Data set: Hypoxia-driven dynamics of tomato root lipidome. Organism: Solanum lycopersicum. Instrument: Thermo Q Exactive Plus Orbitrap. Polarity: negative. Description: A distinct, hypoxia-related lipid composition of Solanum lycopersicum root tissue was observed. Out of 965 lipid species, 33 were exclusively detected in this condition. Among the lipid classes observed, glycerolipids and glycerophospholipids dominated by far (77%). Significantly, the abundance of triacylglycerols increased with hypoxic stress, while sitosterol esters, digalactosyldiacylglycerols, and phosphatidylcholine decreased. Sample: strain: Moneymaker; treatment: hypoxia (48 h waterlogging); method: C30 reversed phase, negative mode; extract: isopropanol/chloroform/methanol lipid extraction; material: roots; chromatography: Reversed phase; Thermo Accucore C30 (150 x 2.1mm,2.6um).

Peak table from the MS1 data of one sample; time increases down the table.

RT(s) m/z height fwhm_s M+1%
1442 341.8574 1.7e5 26 -
1442 199.8505 1.4e5 19 -
1442 128.9273 1.4e5 23 -
1442 157.9000 1.2e5 26 -
1442 159.8929 1.2e5 26 -
1442 334.8548 1.1e5 21 -
1442 115.9236 1.1e5 27 -
1442 115.9153 1.1e5 23 -
1442 156.8939 1.1e5 24 -
1442 160.9901 1.0e5 26 -
1442 201.8585 1.0e5 21 -
1442 115.9228 9.6e4 25 -
1442 407.1690 9.1e4 26 -
1442 115.9596 9.1e4 26 -
1442 677.5517 9.1e4 6 -
1442 158.8923 9.0e4 19 -
1442 256.9063 8.6e4 19 -
1442 294.9505 8.5e4 21 -
1442 180.9724 8.4e4 27 -
1442 159.0412 8.4e4 26 -
1442 303.8985 7.9e4 19 -
1442 144.9587 7.8e4 24 -
1442 116.9307 7.6e4 24 -
1442 341.2400 7.5e4 30 -
1442 483.1959 7.1e4 26 -
1442 332.8554 6.5e4 21 -
1442 940.7007 6.5e4 8 -
1442 274.8960 6.2e4 19 -
1442 116.9684 6.1e4 26 -
1442 251.8854 5.8e4 21 -
1442 144.9283 5.5e4 23 -
1443 118.9255 2.9e5 13 -
1443 336.8558 1.6e5 19 -
1443 190.8876 1.5e5 24 -
1443 224.8799 1.4e5 23 -
1443 218.8775 1.3e5 24 -
1443 115.9405 7.8e4 23 -
1443 196.8783 6.7e4 18 -
1443 214.9089 6.7e4 24 -
1443 319.8728 6.6e4 18 -
1443 189.8883 6.6e4 24 -
1443 186.8873 6.5e4 21 -
1445 112.9810 2.0e5 11 -
1445 333.8561 1.1e5 21 -
1445 287.8662 5.6e4 21 -
1446 112.9802 2.4e5 19 -
1446 248.9604 1.9e5 18 -
1446 257.9085 6.2e4 21 -
1448 239.0595 2.9e5 6 -
1448 165.0400 2.3e5 8 -
1448 313.0787 2.1e5 8 -
1448 223.0280 1.4e5 8 -
1448 210.9159 1.4e5 24 -
1448 148.9380 1.1e5 413 -
1448 131.0602 7.0e4 97 -
1448 682.6359 5.7e4 6 -
1450 754.6571 6.0e5 8 56
1450 928.7018 2.6e5 10 64
1450 966.7537 1.5e5 8 83
1450 127.0387 7.6e4 6 -
1450 822.6449 6.8e4 6 55
1450 708.6498 6.0e4 8 57
1451 679.5676 1.4e5 6 62
1451 868.6344 1.1e5 10 77
1453 146.9225 4.9e5 226 -
1454 112.9977 6.6e4 9 -
1454 912.7152 5.5e4 7 47
1456 983.7323 1.2e5 7 56
1459 840.6480 1.8e5 12 -
1461 991.7457 1.3e5 8 58
1463 134.8934 3.8e5 6 -
1463 599.5412 2.1e5 16 42
1464 726.6624 3.0e5 8 53
1464 112.9800 2.4e5 13 -
1464 128.9273 8.4e4 24 -
1464 115.9149 8.4e4 12 -
1466 113.9249 5.5e5 9 -
1466 118.9228 4.7e5 11 -
1466 133.9224 4.6e5 16 9
1466 160.9728 4.1e5 25 -
1466 117.9178 3.5e5 25 -
1466 142.9279 3.0e5 23 -
1466 852.6490 2.6e5 8 59
1466 220.8771 2.3e5 23 -
1466 200.8583 2.3e5 23 -
1466 216.8792 2.2e5 23 -
1466 136.8905 1.8e5 23 -
1466 162.8925 1.7e5 24 -
1466 682.6362 1.4e5 8 -
1466 117.9237 1.1e5 24 -
1466 106.9171 1.1e5 360 -
1466 187.8880 1.1e5 23 -
1466 158.9675 8.4e4 24 -
1466 115.9236 8.0e4 23 -
1466 222.0304 7.7e4 119 -
1466 112.9976 7.6e4 17 -
1466 201.8585 7.4e4 8 -
1466 127.0387 7.4e4 20 -
1466 146.9265 7.2e4 26 -
1466 118.9315 7.2e4 24 -
1466 164.8945 7.1e4 25 -
1466 115.9598 6.8e4 16 -
1466 330.8572 6.7e4 21 -
1466 135.8936 5.8e4 24 -
1466 256.9063 5.7e4 13 -
1466 144.9587 5.6e4 24 -
1468 258.9009 4.4e5 21 -
1468 222.8778 3.1e5 24 -
1468 219.8782 2.0e5 23 -
1468 190.8876 1.4e5 24 -
1468 224.8799 1.4e5 21 -
1468 248.9604 1.3e5 8 -
1468 336.8558 1.3e5 21 -
1468 218.8775 1.2e5 21 -
1468 221.8784 1.2e5 24 -
1468 184.8890 1.2e5 21 -
1468 159.8929 1.1e5 24 -
1468 259.9008 1.0e5 21 -
1468 188.8871 9.6e4 23 -
1468 199.8504 8.4e4 11 -
1468 334.8549 8.0e4 23 -
1468 160.9901 8.0e4 23 -
1468 294.9504 7.2e4 10 -
1468 287.8662 6.7e4 10 -
1468 189.8883 6.4e4 24 -
1468 192.8897 6.1e4 10 -
1468 170.8324 5.8e4 8 -
1469 916.7015 1.7e5 8 49
1469 210.8483 7.9e4 21 -
1469 340.8597 7.5e4 27 -
1469 196.8783 5.8e4 23 -
1471 663.5727 5.2e5 11 50
1471 160.9783 1.6e5 25 -
1471 212.8491 1.1e5 19 -
1471 206.8503 6.7e4 21 -
1471 102.9321 6.2e4 179 -
1472 209.8493 7.1e4 21 -
1472 186.8873 6.9e4 23 -
1472 208.8482 6.5e4 18 -
1476 112.9803 2.4e5 24 -
1476 112.9451 1.7e5 23 -
1476 158.8921 6.7e4 13 -
1476 793.6565 5.8e4 6 -
1477 156.8939 1.0e5 24 -
1477 416.2278 8.1e4 23 -
1477 290.8658 7.2e4 23 -
1477 885.6832 6.5e4 16 -
1477 161.8930 6.3e4 25 -
1477 115.8784 5.6e4 25 -
1477 158.9084 5.6e4 24 -
1479 145.9225 6.9e5 24 -
1479 383.2594 5.5e5 24 28
1479 433.3688 3.0e5 15 29
1479 113.0232 2.3e5 22 -
1479 768.6727 2.3e5 6 47
1479 643.1789 2.2e5 25 54
1479 437.2059 2.1e5 11 25
1479 597.1891 2.1e5 11 47
1479 551.1988 1.9e5 13 21
1479 353.2125 1.8e5 24 19
1479 157.9000 1.3e5 23 -
1479 134.9206 1.2e5 24 -
1479 926.6867 1.2e5 6 68
1479 160.8917 1.1e5 25 -
1479 407.1689 1.0e5 13 -
1479 101.9227 8.9e4 25 -
1479 101.9400 8.7e4 23 -
1479 836.6606 8.1e4 6 -
1479 333.8563 7.0e4 24 -
1479 100.9447 5.8e4 23 -
1479 173.9253 5.7e4 24 -
1480 156.9800 6.7e5 25 -
1480 226.9781 6.1e5 23 4
1480 113.9249 5.4e5 16 -
1480 118.9230 4.8e5 21 -
1480 133.9224 4.5e5 8 -
1480 114.9327 3.9e5 24 -
1480 101.9323 3.8e5 24 -
1480 118.9255 2.6e5 21 -
1480 189.9204 2.5e5 25 -
1480 726.6623 2.2e5 6 57
1480 145.9301 2.1e5 24 -
1480 160.9174 2.0e5 23 -
1480 130.9278 2.0e5 25 -
1480 131.9144 1.6e5 23 -
1480 248.9604 1.6e5 10 -
1480 118.9352 1.3e5 24 -
1480 997.7476 1.3e5 8 62
1480 102.9306 1.2e5 23 -
1480 483.1957 7.2e4 21 -
1480 115.9406 6.3e4 8 -
1480 119.9231 6.3e4 21 -
1482 146.9378 6.8e4 25 -
1482 299.9192 6.4e4 23 -
1484 237.0804 8.8e4 271 -
1484 845.6513 8.3e4 8 -
1485 112.9973 6.4e4 13 -
1487 738.6624 3.1e5 8 48
1488 239.0596 2.1e5 5 -
1488 313.0788 1.5e5 5 23
1488 165.0399 1.5e5 5 -
1488 223.0280 9.5e4 5 -
1492 828.6495 2.6e5 8 46
1493 127.0387 7.1e4 9 -
1493 158.9673 6.9e4 13 -
1493 598.1914 6.9e4 20 -
1493 434.3723 6.5e4 99 -
1495 942.7173 2.4e5 9 54
1495 100.9245 2.4e5 9 -
1495 145.9301 2.0e5 49 -
1495 644.1809 1.1e5 16 -
1495 128.9273 1.1e5 19 -
1495 145.9257 7.7e4 16 -
1495 102.9306 7.6e4 22 -
1495 663.5727 7.0e4 19 59
1496 156.9800 5.6e5 63 -
1496 112.9804 2.4e5 34 -
1496 336.8558 1.3e5 16 -
1496 160.9782 1.2e5 64 -
1496 197.9626 9.0e4 13 -
1496 288.8650 7.4e4 15 -
1496 189.8883 6.7e4 19 -
1498 133.9224 3.9e5 16 -
1498 159.9779 3.8e5 64 -
1498 101.9323 3.3e5 22 -
1498 147.9201 2.9e5 183 -
1498 113.0236 2.4e5 10 -
1498 216.8792 2.1e5 18 -
1498 219.8783 2.1e5 18 -
1498 160.9174 1.8e5 21 -
1498 980.7690 1.4e5 8 56
1498 290.8658 1.3e5 16 -
1498 118.9352 1.2e5 19 -
1498 333.8561 1.1e5 15 -
1498 251.8854 8.9e4 13 -
1498 112.9976 7.2e4 11 -
1498 257.9085 6.5e4 13 -
1498 332.8267 6.3e4 10 -
1498 115.9598 5.8e4 8 -
1498 112.9715 5.6e4 9 -
1500 248.9604 4.9e5 11 -
1500 258.9008 3.9e5 16 -
1500 114.9327 3.8e5 22 -
1500 160.9728 3.2e5 23 -
1500 341.8575 1.9e5 20 -
1500 342.8551 1.9e5 22 -
1500 224.8799 1.5e5 18 -
1500 271.0162 1.1e5 13 -
1500 334.8548 9.8e4 15 -
1500 294.9504 9.7e4 13 -
1500 259.9007 9.5e4 16 -
1500 299.9191 9.4e4 17 -
1500 280.8984 8.9e4 11 -
1500 338.8577 7.2e4 10 -
1500 192.8898 6.9e4 19 -
1500 330.8570 6.8e4 16 -
1500 332.8553 6.5e4 13 -
1500 199.8504 6.5e4 15 -
1500 165.8364 5.8e4 10 -
1500 112.9728 5.6e4 14 -
1501 118.9228 6.2e5 5 -
1501 145.9225 5.9e5 22 -
1501 222.8778 3.1e5 19 -
1501 100.9246 2.8e5 13 11
1501 200.8583 2.4e5 16 -
1501 236.0827 2.3e5 431 -
1501 235.0848 2.1e5 478 -
1501 189.9204 2.1e5 138 -
1501 213.9102 2.0e5 15 -
1501 112.9445 2.0e5 18 -
1501 221.8784 1.2e5 19 -
1501 210.9160 1.2e5 16 -
1501 183.8971 7.6e4 19 -
1501 119.9231 7.3e4 18 -
1501 319.8728 7.2e4 13 -
1501 284.8671 6.6e4 13 -
1501 483.1958 6.3e4 15 -
1501 201.8584 6.2e4 16 -
1503 118.9230 5.8e5 15 -
1503 113.9249 5.2e5 22 -
1503 112.9802 2.7e5 16 -
1503 597.1889 2.0e5 16 -
1503 643.1788 1.8e5 17 -
1503 551.1989 1.7e5 17 27
1503 131.9144 1.5e5 20 -
1503 188.8871 1.1e5 19 -
1503 134.9206 1.0e5 20 -
1503 101.9227 9.1e4 19 -
1503 170.8324 8.1e4 10 -
1503 115.9152 6.9e4 33 -
1503 115.9236 6.6e4 22 -
1503 335.8562 6.6e4 15 -
1503 101.9400 6.2e4 19 -
1505 220.8771 2.2e5 19 -
1505 112.9457 1.9e5 10 -
1505 130.9278 1.7e5 20 -
1505 437.2059 1.7e5 19 31
1505 959.7327 1.3e5 11 37
1505 407.1689 1.1e5 19 -
1505 184.8891 1.0e5 19 -
1505 127.0387 8.7e4 15 -
1505 158.8922 6.7e4 11 -
1505 186.8873 5.8e4 18 -
1505 163.8393 5.7e4 16 -
1506 136.8905 1.6e5 19 -
1506 639.5724 1.5e5 11 43
1506 210.8484 9.7e4 16 -
1506 208.8482 8.0e4 15 -
1506 112.9977 8.0e4 40 -
1506 740.6778 5.5e4 8 -
1508 134.8935 5.9e5 19 -
1508 176.9124 1.0e5 20 -
1508 206.8503 9.1e4 16 -
1508 135.8936 7.4e4 11 -
1508 214.8511 6.3e4 15 -
1509 696.6518 5.7e5 8 46
1509 113.0228 2.0e5 13 -
1509 683.5988 8.1e4 8 -
1509 527.4667 6.5e4 16 40
1513 752.6777 1.2e5 7 64
1514 885.6830 4.9e5 9 57
1515 842.6648 5.8e4 6 -
1517 859.6673 2.7e5 6 47
1519 239.0595 3.8e5 8 -
1519 133.9224 3.2e5 41 -
1519 165.0399 2.8e5 7 -
1519 313.0787 2.7e5 7 -
1519 223.0280 1.3e5 8 -
1519 240.0588 5.8e4 8 -
1519 285.0654 5.6e4 5 -
1520 112.9799 2.3e5 12 -
1522 740.6783 2.1e5 6 42
1522 112.9451 1.8e5 12 -
1522 319.8729 1.1e5 8 -
1522 280.8984 9.9e4 19 -
1522 170.8324 9.8e4 21 -
1522 294.9504 8.5e4 8 -
1522 644.1808 7.6e4 24 36
1522 190.8587 5.5e4 19 -
1523 973.7485 1.2e5 6 -
1525 112.9802 2.4e5 15 -
1525 160.9901 6.6e4 24 -
1527 115.9151 5.7e4 36 -
1528 100.9246 2.5e5 105 -
1530 271.0161 1.3e5 21 -
1530 336.8558 1.1e5 24 -
1530 127.0388 8.6e4 56 -
1530 288.8650 7.3e4 23 -
1530 214.9088 6.2e4 23 -
1530 112.9726 6.1e4 34 -
1530 286.8655 5.8e4 23 -
1531 248.9604 6.5e5 21 6
1531 142.9279 2.5e5 99 -
1531 200.8583 1.6e5 24 -
1531 157.9000 1.2e5 73 -
1531 197.9626 1.1e5 21 -
1531 334.8550 8.6e4 23 -
1531 333.8560 7.9e4 23 -
1531 259.9010 7.0e4 23 -
1531 335.8563 5.9e4 21 -
1531 243.8533 5.5e4 13 -
1533 118.9229 6.0e5 11 -
1533 258.9009 2.7e5 23 -
1533 710.6677 1.6e5 6 52
1533 180.9724 1.4e5 23 -
1533 210.9160 1.0e5 24 -
1533 193.0377 9.5e4 233 -
1533 119.9231 8.7e4 19 -
1533 251.8854 7.3e4 21 -
1533 168.8353 6.9e4 21 -
1533 115.9235 6.8e4 31 -
1533 100.9447 6.7e4 37 -
1533 248.8494 6.0e4 11 -
1535 437.2060 2.0e5 16 25
1535 597.1891 2.0e5 19 38
1535 551.1989 1.9e5 19 25
1535 643.1789 1.4e5 24 -
1535 241.8564 8.1e4 19 -
1535 329.9017 7.4e4 24 -
1535 172.8293 6.3e4 21 -
1535 483.1959 6.2e4 13 -
1536 112.9804 2.7e5 23 -
1536 433.3689 2.5e5 57 -
1536 112.9456 1.7e5 19 -
1536 527.4668 6.7e4 21 45
1536 158.8921 6.3e4 31 -
1536 691.6045 6.2e4 6 -
1536 653.5883 5.8e4 11 -
1536 158.9675 5.7e4 16 -
1538 885.6829 4.6e5 6 56
1538 873.6823 1.2e5 8 -
1541 239.0596 5.6e5 7 -
1541 313.0787 4.4e5 7 -
1541 165.0399 3.4e5 7 -
1541 223.0281 2.2e5 8 -
1541 285.0653 9.7e4 8 -
1541 240.0585 6.3e4 7 -
1543 134.8935 6.6e5 15 -
1543 754.6931 5.8e4 8 -
1544 196.8540 7.8e4 16 -
